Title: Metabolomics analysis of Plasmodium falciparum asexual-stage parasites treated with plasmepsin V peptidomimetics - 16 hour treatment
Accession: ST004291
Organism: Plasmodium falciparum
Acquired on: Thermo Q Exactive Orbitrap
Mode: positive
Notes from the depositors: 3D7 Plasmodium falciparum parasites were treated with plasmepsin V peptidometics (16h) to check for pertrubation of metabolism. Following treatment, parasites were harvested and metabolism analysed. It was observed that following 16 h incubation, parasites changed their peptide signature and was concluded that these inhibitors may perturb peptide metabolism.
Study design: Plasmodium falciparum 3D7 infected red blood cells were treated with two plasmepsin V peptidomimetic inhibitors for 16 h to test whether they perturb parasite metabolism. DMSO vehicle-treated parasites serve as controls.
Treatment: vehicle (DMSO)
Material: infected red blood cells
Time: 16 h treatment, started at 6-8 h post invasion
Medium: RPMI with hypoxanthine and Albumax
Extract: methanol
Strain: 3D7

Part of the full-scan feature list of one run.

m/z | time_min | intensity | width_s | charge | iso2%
226.180 | 7.65 | 3.1e5 | 3 | - | -
276.727 | 7.67 | 9.7e5 | 7 | 2 | -
331.254 | 7.67 | 6.4e5 | 4 | 2 | -
691.918 | 7.67 | 5.4e5 | 5 | - | -
234.917 | 7.74 | 3.5e6 | 129 | - | -
274.934 | 7.74 | 3.8e5 | 132 | - | -
252.928 | 7.78 | 7.0e5 | 125 | - | -
526.883 | 7.79 | 1.1e6 | 116 | 1 | 5
340.881 | 7.82 | 1.6e6 | 114 | - | -
610.864 | 7.84 | 5.2e5 | 111 | - | -
318.899 | 7.85 | 1.6e6 | 120 | - | -
170.081 | 7.87 | 2.7e6 | 10 | 1 | -
884.792 | 7.87 | 3.8e5 | 125 | 1 | -
716.828 | 7.92 | 5.5e5 | 116 | - | -
212.936 | 7.93 | 4.8e5 | 118 | - | -
168.065 | 7.93 | 4.2e5 | 11 | - | -
778.828 | 7.93 | 4.0e5 | 99 | - | -
380.874 | 7.95 | 9.9e5 | 106 | - | -
800.810 | 7.96 | 5.0e5 | 116 | - | -
694.846 | 7.96 | 4.7e5 | 105 | - | -
380.900 | 7.99 | 1.0e6 | 120 | - | -
296.918 | 8.01 | 1.5e6 | 130 | - | -
486.866 | 8.15 | 4.6e5 | 110 | - | -
632.846 | 8.18 | 6.3e5 | 111 | - | -
570.846 | 8.18 | 3.6e5 | 107 | 1 | -
274.910 | 8.21 | 2.2e6 | 119 | - | -
188.070 | 8.21 | 8.7e5 | 15 | - | -
654.828 | 8.23 | 3.1e5 | 104 | - | -
247.144 | 8.28 | 1.2e7 | 15 | 1 | -
464.882 | 8.28 | 5.8e5 | 117 | - | -
220.118 | 8.48 | 6.8e5 | 16 | 1 | -
345.086 | 9.02 | 5.2e5 | 17 | - | -
218.138 | 9.08 | 1.8e6 | 14 | 1 | 1
136.062 | 9.13 | 4.8e5 | 14 | - | -
130.159 | 9.21 | 1.2e6 | 45 | - | -
241.154 | 9.24 | 4.0e6 | 17 | 1 | 1
229.154 | 9.36 | 3.1e6 | 15 | 1 | -
120.081 | 9.66 | 4.9e5 | 17 | - | -
417.197 | 9.73 | 3.3e5 | 16 | 1 | -
166.086 | 9.76 | 3.4e6 | 17 | 1 | -
276.101 | 9.76 | 1.1e6 | 16 | 1 | 6
224.128 | 9.76 | 7.0e5 | 17 | 1 | -
244.111 | 9.80 | 5.7e5 | 14 | 1 | -
262.164 | 9.87 | 1.0e6 | 18 | 1 | -
137.046 | 9.88 | 1.1e7 | 13 | 1 | -
159.028 | 9.88 | 3.6e6 | 13 | 1 | -
171.113 | 9.90 | 3.6e5 | 362 | - | -
349.264 | 9.90 | 3.2e5 | 68 | - | -
616.175 | 9.93 | 2.0e6 | 123 | - | -
617.178 | 10.06 | 8.1e5 | 127 | - | -
144.102 | 10.10 | 7.3e5 | 17 | 1 | -
130.050 | 10.17 | 3.8e6 | 15 | 1 | -
86.096 | 10.28 | 5.2e5 | 18 | - | -
204.123 | 10.29 | 2.7e7 | 16 | - | -
132.102 | 10.29 | 5.7e6 | 17 | 1 | -
205.126 | 10.34 | 2.8e6 | 16 | - | -
272.106 | 10.34 | 7.2e5 | 19 | - | -
154.084 | 10.35 | 4.3e5 | 9 | - | -
276.101 | 10.38 | 3.7e5 | 14 | - | -
370.200 | 10.40 | 1.2e6 | 18 | 1 | -
239.072 | 10.42 | 6.1e5 | 17 | - | -
239.203 | 10.42 | 4.0e5 | 7 | - | -
684.679 | 10.42 | 3.2e5 | 11 | - | -
234.077 | 10.43 | 2.7e6 | 55 | - | -
239.131 | 10.45 | 1.4e6 | 5 | - | -
239.064 | 10.45 | 9.4e5 | 5 | - | -
472.175 | 10.45 | 4.8e5 | 20 | 1 | -
292.133 | 10.45 | 4.7e5 | 16 | - | -
261.116 | 10.45 | 3.2e5 | 14 | - | -
283.069 | 10.46 | 4.2e6 | 17 | 1 | 4
239.138 | 10.46 | 5.4e5 | 21 | - | -
323.062 | 10.48 | 1.5e6 | 17 | 1 | -
302.114 | 10.48 | 3.3e5 | 11 | - | -
737.284 | 10.49 | 2.5e6 | 9 | 1 | 22
239.105 | 10.51 | 2.3e8 | 16 | 1 | 4
261.087 | 10.51 | 4.2e7 | 17 | 1 | 4
477.204 | 10.51 | 2.0e7 | 11 | 1 | 10
499.186 | 10.51 | 1.1e7 | 12 | 1 | 10
284.163 | 10.51 | 1.3e6 | 16 | - | -
450.193 | 10.51 | 1.1e6 | 16 | 1 | -
99.092 | 10.51 | 6.6e5 | 15 | - | -
543.150 | 10.51 | 3.2e5 | 12 | - | -
451.034 | 10.51 | 3.2e5 | 10 | - | -
521.168 | 10.52 | 9.3e5 | 13 | - | -
389.033 | 10.52 | 6.4e5 | 20 | - | -
618.233 | 10.52 | 4.4e5 | 6 | 2 | -
239.198 | 10.54 | 3.6e5 | 14 | - | -
759.266 | 10.54 | 3.2e5 | 10 | - | -
239.145 | 10.55 | 6.7e5 | 13 | - | -
248.149 | 10.60 | 4.4e5 | 12 | - | -
162.076 | 10.65 | 5.5e5 | 12 | - | -
86.096 | 10.65 | 4.7e5 | 6 | - | -
118.086 | 10.78 | 2.0e7 | 15 | 1 | -
132.102 | 10.78 | 9.7e6 | 14 | 1 | -
154.084 | 10.78 | 4.4e5 | 16 | - | -
276.101 | 10.78 | 3.5e5 | 17 | - | -
86.096 | 10.79 | 1.0e6 | 13 | 1 | -
188.128 | 11.13 | 1.6e6 | 16 | 1 | -
150.058 | 11.19 | 6.8e6 | 15 | 1 | 5
133.032 | 11.19 | 7.9e5 | 15 | - | -
